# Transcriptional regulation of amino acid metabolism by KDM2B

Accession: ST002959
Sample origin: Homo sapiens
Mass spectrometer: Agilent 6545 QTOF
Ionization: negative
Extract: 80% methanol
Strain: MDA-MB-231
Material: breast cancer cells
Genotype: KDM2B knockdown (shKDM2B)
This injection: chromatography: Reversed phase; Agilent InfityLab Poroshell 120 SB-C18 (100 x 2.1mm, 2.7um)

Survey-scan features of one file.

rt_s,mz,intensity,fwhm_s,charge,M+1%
315,223.848,6.8e4,31,-,-
316,319.097,1.2e5,4,1,16
316,158.081,1.1e5,5,-,-
316,221.851,7.1e4,35,-,-
316,190.001,5.1e4,3,-,-
318,227.103,1.6e5,4,1,12
318,99.044,1.3e5,4,-,-
318,143.034,6.5e4,2,-,-
318,346.162,5.1e4,5,-,-
318,374.158,4.5e4,4,1,13
319,329.091,1.0e5,4,1,15
322,422.193,3.7e5,4,1,20
322,542.261,1.3e5,3,1,30
322,226.031,4.6e4,4,-,-
323,206.049,6.3e4,6,-,-
323,164.926,1.6e5,60,-,-
324,188.038,1.1e5,5,-,-
324,401.204,8.5e4,4,1,23
325,801.351,4.7e4,4,2,82
325,300.193,5.8e4,4,1,17
325,308.135,5.3e4,4,1,12
326,330.168,2.0e5,4,1,19
326,291.099,1.2e5,4,-,-
328,320.118,4.4e4,9,1,18
328,411.148,1.7e5,3,1,17
330,425.150,4.5e4,3,1,21
331,157.050,2.0e5,22,-,-
332,144.065,3.6e5,5,-,-
332,388.173,1.2e5,4,1,18
333,260.046,6.0e4,43,-,-
333,265.133,3.2e5,4,1,10
333,297.143,5.4e4,4,-,-
333,287.114,4.3e4,7,-,-
334,267.081,3.1e5,4,1,12
334,158.081,2.2e5,5,-,-
334,98.060,1.8e5,5,-,-
334,300.904,7.0e4,5,1,9
335,178.033,8.0e4,5,-,-
335,99.007,4.9e4,204,-,-
336,464.687,5.3e4,4,2,44
336,180.899,5.1e4,108,-,-
337,290.114,7.8e4,4,-,-
337,235.022,5.9e4,33,-,-
337,433.177,4.8e4,4,1,24
338,215.056,4.5e4,8,-,-
338,296.082,8.7e4,4,-,-
339,293.151,1.0e5,4,1,16
341,144.065,3.0e5,5,-,-
341,317.125,5.3e4,5,1,17
341,125.060,4.4e4,24,-,-
342,500.206,9.8e4,3,2,42
342,98.023,6.5e4,359,-,-
343,203.055,6.1e4,42,-,-
344,692.332,4.5e4,4,2,79
344,331.141,5.1e4,5,-,-
345,176.024,8.1e4,37,-,-
345,419.242,7.6e4,4,1,25
345,615.209,7.5e4,4,1,30
345,380.146,6.5e4,4,1,17
345,516.176,3.4e5,4,1,23
346,274.120,7.6e4,4,-,-
347,420.141,5.1e4,4,1,18
347,392.183,4.5e4,3,-,-
347,187.013,7.9e4,5,-,-
348,197.042,1.8e5,6,1,8
348,235.080,8.6e4,4,-,-
349,472.241,4.5e4,4,1,15
349,357.251,8.4e4,4,1,17
349,426.135,7.6e4,4,1,24
349,366.215,5.5e4,4,1,19
350,215.092,5.3e4,7,-,-
351,260.046,6.6e4,12,-,-
351,273.017,4.7e4,50,-,-
352,203.034,4.7e4,4,-,-
353,263.140,7.1e4,4,1,18
354,328.151,6.7e4,4,1,14
354,127.075,5.7e4,56,-,-
355,220.029,5.7e4,60,-,-
355,245.103,1.9e5,57,1,12
356,273.034,6.4e4,2,-,-
356,332.125,6.1e4,4,-,-
357,220.064,1.2e5,3,-,-
357,255.087,5.6e4,25,-,-
358,145.050,1.7e5,3,-,-
360,630.310,6.5e4,4,1,29
360,642.321,9.7e4,4,1,30
361,452.167,6.2e4,4,1,27
361,306.146,6.0e4,4,-,-
362,372.133,1.1e5,4,1,20
362,422.158,2.6e5,4,1,21
363,415.221,9.2e4,4,1,24
364,318.109,1.1e5,4,-,-
364,243.087,6.6e4,42,-,-
365,320.129,4.7e4,4,-,-
365,261.042,2.5e5,35,-,-
365,220.029,6.8e4,18,-,-
366,169.991,2.5e5,4,-,-
366,126.001,1.5e5,4,-,-
367,246.081,5.0e4,4,-,-
367,352.162,5.1e4,4,1,14
367,394.162,4.3e4,4,1,22
368,327.135,1.1e5,5,1,24
370,356.183,1.7e5,4,1,19
370,243.171,1.1e5,3,-,-
371,252.088,1.9e5,4,-,-
373,145.050,1.9e5,13,-,-
373,197.042,1.8e5,5,1,10
373,297.104,9.6e4,4,1,14
373,187.013,9.0e4,4,-,-
373,171.065,6.9e4,83,-,-
374,411.127,1.1e5,4,1,20
374,235.080,9.6e4,4,-,-
375,232.101,5.3e4,3,-,-
375,905.475,3.0e5,4,1,50
375,201.076,1.2e5,61,-,-
375,131.034,8.8e4,60,-,-
376,203.055,6.0e4,15,-,-
378,334.144,1.0e5,5,1,15
378,588.317,6.6e4,5,1,34
379,407.193,3.0e5,4,1,21
379,443.170,6.0e4,4,1,23
379,309.122,9.3e4,5,1,17
379,462.114,6.0e4,4,1,21
380,518.223,5.9e4,3,2,61
381,190.018,6.0e4,176,-,-
381,189.018,5.7e4,58,-,-
381,470.226,6.8e4,4,1,18
381,287.125,6.3e4,3,-,-
382,299.117,1.6e5,4,1,15
383,234.025,8.2e4,262,-,-
383,452.096,4.6e4,5,1,28
384,382.551,9.5e4,82,-,-
384,575.287,8.9e4,4,1,33
385,146.081,2.6e5,4,-,-
388,188.022,4.5e4,72,-,-
389,699.319,2.5e5,4,2,71
389,500.309,2.2e5,4,1,24
389,339.102,9.7e4,4,1,18
389,426.143,7.2e4,4,1,23
389,203.020,5.1e4,8,-,-
390,302.151,2.8e5,4,1,17
390,189.076,8.0e4,4,-,-
391,295.112,1.9e5,4,1,18
391,235.022,6.7e4,153,-,-
392,145.049,1.2e5,31,-,-
392,599.352,5.6e4,4,1,25
393,166.923,5.7e4,447,-,-
394,630.786,1.9e5,4,2,63
397,356.092,1.2e5,4,1,15
397,358.198,9.0e4,3,1,21
397,331.140,6.0e4,46,-,-
397,254.067,4.6e4,33,-,-
397,784.151,2.7e5,12,1,31
398,243.087,7.5e4,27,-,-
398,364.188,7.0e4,4,1,19
399,428.251,2.1e5,4,1,21
401,706.218,3.0e5,4,1,33
401,228.043,1.1e5,5,-,-
401,812.323,3.8e5,5,1,41
401,316.187,1.5e5,4,-,-
402,279.148,1.3e5,4,1,13
402,233.043,4.6e4,16,-,-
402,389.187,4.6e4,4,1,19
403,188.092,3.4e5,4,-,-
403,680.316,1.7e5,4,2,78
403,872.436,5.6e4,4,1,44
403,396.187,5.0e4,4,1,16
403,698.306,4.8e4,4,2,77
406,363.112,1.2e5,4,1,18
406,402.134,5.1e4,4,1,19
406,687.327,8.1e4,4,2,67
406,142.989,4.9e4,5,-,-
407,101.023,1.2e5,290,-,-
407,334.177,8.2e4,4,1,17
408,211.024,7.4e4,3,1,12
410,154.013,7.6e4,5,-,-
410,390.170,6.3e4,4,-,-
410,200.038,6.1e4,4,-,-
412,188.022,4.9e4,177,-,-
414,164.926,1.7e5,50,-,-
415,270.025,9.4e4,5,-,-
416,215.092,3.7e5,51,-,-
416,472.241,8.3e4,4,1,18
417,487.196,1.4e5,4,1,27
417,143.070,5.8e4,17,-,-
417,873.433,4.6e4,3,1,46
417,241.119,1.9e5,4,1,12
417,759.390,7.6e4,4,1,44
419,233.103,6.0e4,4,-,-
419,203.020,5.7e4,19,-,-
419,607.274,5.2e4,4,1,37
419,257.103,6.8e4,108,-,-
420,808.957,5.0e4,4,2,100
420,229.108,1.3e5,38,-,-
421,505.198,2.8e5,5,1,26
421,385.246,1.3e5,5,1,23
421,336.169,7.8e4,5,1,18
421,557.296,6.6e4,5,1,34
422,158.081,1.1e5,5,-,-
422,398.152,1.0e5,4,1,17
423,599.352,2.5e5,4,1,33
423,635.330,6.4e4,4,1,28
423,203.092,7.6e4,11,-,-
423,344.183,5.6e4,5,-,-
424,185.027,2.7e5,11,1,9
424,189.018,5.6e4,43,-,-
425,145.049,1.4e5,15,-,-
425,428.251,8.0e4,4,1,24
427,764.841,3.2e5,4,2,84
427,295.112,1.3e5,4,1,14
427,311.159,6.8e4,4,-,-
427,301.129,6.0e4,7,1,15
428,455.252,2.0e5,6,1,23
429,599.352,1.2e5,5,1,31
429,120.044,4.3e4,26,-,-
430,719.344,9.2e4,4,2,76
430,563.283,6.1e4,4,1,36
431,130.016,4.6e4,45,-,-
431,463.221,1.2e5,4,1,26
432,487.242,4.8e4,4,1,24
432,585.220,2.0e5,4,1,30
432,659.253,6.1e4,4,1,31
432,239.075,4.9e4,21,-,-
433,399.273,8.6e4,4,1,17
434,626.399,4.6e4,4,1,31
434,238.072,4.1e5,26,-,-
434,252.088,3.1e5,5,-,-
434,883.359,6.6e4,4,1,40
434,440.214,4.3e4,4,1,24
435,176.935,1.1e5,25,-,-
436,339.102,5.1e4,4,1,15
437,300.193,1.0e5,4,-,-
437,277.156,1.0e5,4,1,15
437,239.092,5.1e4,4,-,-
437,332.165,4.5e4,4,-,-
438,241.119,3.7e5,4,1,12
438,344.183,8.6e4,4,-,-
438,716.312,2.9e5,4,1,33
438,144.991,1.1e5,14,-,-
438,135.044,6.8e4,5,-,-
439,131.070,1.8e5,7,-,-
439,158.081,1.6e5,5,-,-
439,323.070,1.2e5,4,1,14
439,747.336,5.9e4,3,1,40
440,317.124,1.1e5,23,1,15
440,887.483,6.3e4,4,1,48
440,189.018,5.1e4,9,-,-
441,164.926,1.6e5,326,-,-
441,605.262,6.2e4,4,1,30
441,271.118,4.7e4,29,-,-
442,277.050,5.3e4,61,-,-
442,239.059,2.1e5,4,1,10
442,316.187,1.6e5,4,-,-
442,170.832,9.2e4,160,-,-
443,577.778,5.0e4,4,2,71
446,287.114,8.0e4,47,-,-
446,142.989,6.5e4,40,-,-
447,358.198,1.7e5,4,1,18
447,581.737,1.5e5,4,2,55
447,717.873,6.9e4,4,2,83
447,172.829,4.5e4,123,1,13
448,131.070,3.2e5,4,-,-
448,168.835,6.2e4,159,-,-
449,546.220,1.1e5,5,2,59
450,421.137,1.6e5,4,1,18
450,375.166,9.5e4,12,-,-
450,313.132,6.1e4,4,1,15
451,435.225,3.7e5,4,1,23
451,471.202,7.0e4,4,1,22
451,172.097,4.8e4,5,-,-
451,248.041,6.8e4,125,-,-
452,202.037,4.3e4,190,-,-
453,254.022,2.1e5,4,-,-
453,350.173,9.4e4,4,1,20
454,394.199,1.1e5,4,1,19
454,334.177,2.4e5,4,1,19
454,143.070,5.2e4,5,-,-
455,187.060,7.2e4,9,-,-
455,644.353,7.8e4,3,1,32
455,486.221,7.0e4,5,1,27
456,648.300,4.6e4,4,1,34
456,188.997,5.2e4,25,-,-
457,780.851,1.4e5,4,2,88
458,248.024,7.5e4,6,-,-
458,481.213,3.0e5,4,1,22
458,131.034,8.4e4,9,-,-
459,189.018,5.5e4,3,-,-
459,588.290,2.1e5,5,1,28
460,428.159,1.2e5,5,-,-
460,351.102,1.4e5,4,1,20
460,289.012,4.4e4,33,-,-
461,188.997,5.5e4,157,-,-
461,372.214,5.0e4,4,-,-
461,484.241,4.5e4,4,1,24
461,664.346,6.4e4,4,1,32
461,162.981,5.5e4,9,-,-
462,192.066,1.0e5,5,-,-
462,127.075,6.3e4,6,-,-
463,131.070,1.0e5,2,-,-
463,586.251,1.8e5,4,2,50
463,364.188,1.2e5,4,1,23
463,409.186,9.2e4,4,1,16
463,210.999,7.0e4,168,-,-
464,950.540,2.1e5,4,2,99
464,973.541,1.3e5,4,2,92
464,945.522,8.1e4,4,2,115
464,927.534,6.9e4,4,2,120
464,339.102,4.9e4,4,1,17
465,522.239,3.2e5,4,1,25
465,291.008,1.5e5,25,-,-
465,558.217,5.8e4,3,-,-
465,598.358,6.9e4,4,1,28
466,874.885,1.7e5,5,2,86
466,379.097,1.1e5,4,1,19
466,473.238,7.8e4,4,1,28
467,667.190,2.3e5,3,1,40
467,355.073,2.1e5,5,1,18
467,739.351,1.8e5,4,1,42
467,209.003,1.1e5,184,-,-
467,451.257,1.1e5,4,1,21
467,401.078,9.2e4,4,1,14
467,396.087,5.6e4,4,-,-
467,431.070,4.3e4,5,-,-
467,391.051,7.7e4,5,1,20
467,182.987,7.4e4,289,-,-
467,558.234,6.8e4,4,1,27
467,275.058,6.2e4,49,-,-
467,271.118,5.1e4,29,-,-
467,417.044,4.8e4,5,1,20
467,454.268,4.3e4,4,1,25
468,172.097,8.2e4,5,-,-
468,426.190,6.7e4,5,1,17
468,273.098,2.3e5,23,-,-
468,371.230,1.3e5,5,1,18
468,144.991,1.2e5,24,-,-
468,248.042,8.0e4,10,-,-
468,163.041,5.9e4,9,-,-
471,207.012,1.5e5,6,-,-
471,328.225,8.7e4,4,-,-
471,275.104,2.4e5,4,-,-
471,165.054,1.7e5,5,-,-
471,329.160,5.4e4,10,1,22
472,226.994,1.5e5,216,1,6
472,345.143,9.3e4,4,-,-
472,323.161,5.5e4,3,1,19
472,127.075,4.9e4,3,-,-
472,130.991,8.2e4,5,-,-
473,874.474,4.8e4,2,2,109
473,962.910,6.7e4,4,2,111
473,696.851,6.5e4,5,2,68
473,844.894,5.4e4,5,2,83
476,131.034,8.6e4,19,-,-
476,874.401,6.4e4,5,2,97
476,541.217,4.9e4,4,1,28
477,886.775,4.8e4,3,3,125
477,911.487,4.3e4,4,1,63
478,513.283,6.8e4,5,1,28
478,464.225,5.2e4,5,2,46
479,428.142,9.1e4,5,1,18
479,929.460,5.2e4,5,1,47
480,186.112,2.7e5,5,-,-
480,295.076,9.7e4,4,1,13
480,313.132,8.2e4,5,1,19
480,170.027,5.5e4,4,-,-
481,380.165,1.4e5,4,1,18
481,333.119,7.9e4,7,1,14
482,366.149,1.2e5,4,1,21
484,846.374,1.8e5,3,2,76
485,577.301,6.7e4,4,1,28
486,691.711,6.8e4,4,2,69
487,597.332,6.4e4,4,2,72
488,179.034,6.7e4,36,-,-
488,206.082,6.4e4,3,-,-
488,172.829,4.9e4,96,-,-
489,130.991,8.8e4,15,-,-
489,340.225,7.3e4,4,1,16
490,473.226,2.2e5,5,1,26
491,479.197,8.1e4,5,1,29
491,563.191,4.3e4,4,1,29
492,247.118,2.0e5,10,-,-
492,485.218,1.1e5,5,1,26
493,138.019,3.8e5,6,-,-
493,346.181,1.6e5,4,-,-
493,521.210,1.3e5,5,1,28
494,271.118,5.6e4,112,-,-
494,127.075,1.2e5,5,-,-
495,144.991,1.2e5,112,-,-
495,285.001,7.6e4,161,-,-
495,703.317,7.1e4,4,1,31
495,257.005,6.4e4,31,-,-
496,362.209,2.2e5,4,1,20
496,199.097,1.5e5,18,1,12
496,316.166,8.0e4,4,-,-
496,809.399,6.0e4,3,2,89
496,347.116,4.9e4,3,-,-
496,698.380,5.4e4,4,2,65
497,223.019,1.4e5,68,-,-
497,323.070,8.3e4,27,-,-
497,164.034,6.3e4,5,-,-
498,165.037,4.3e4,3,-,-
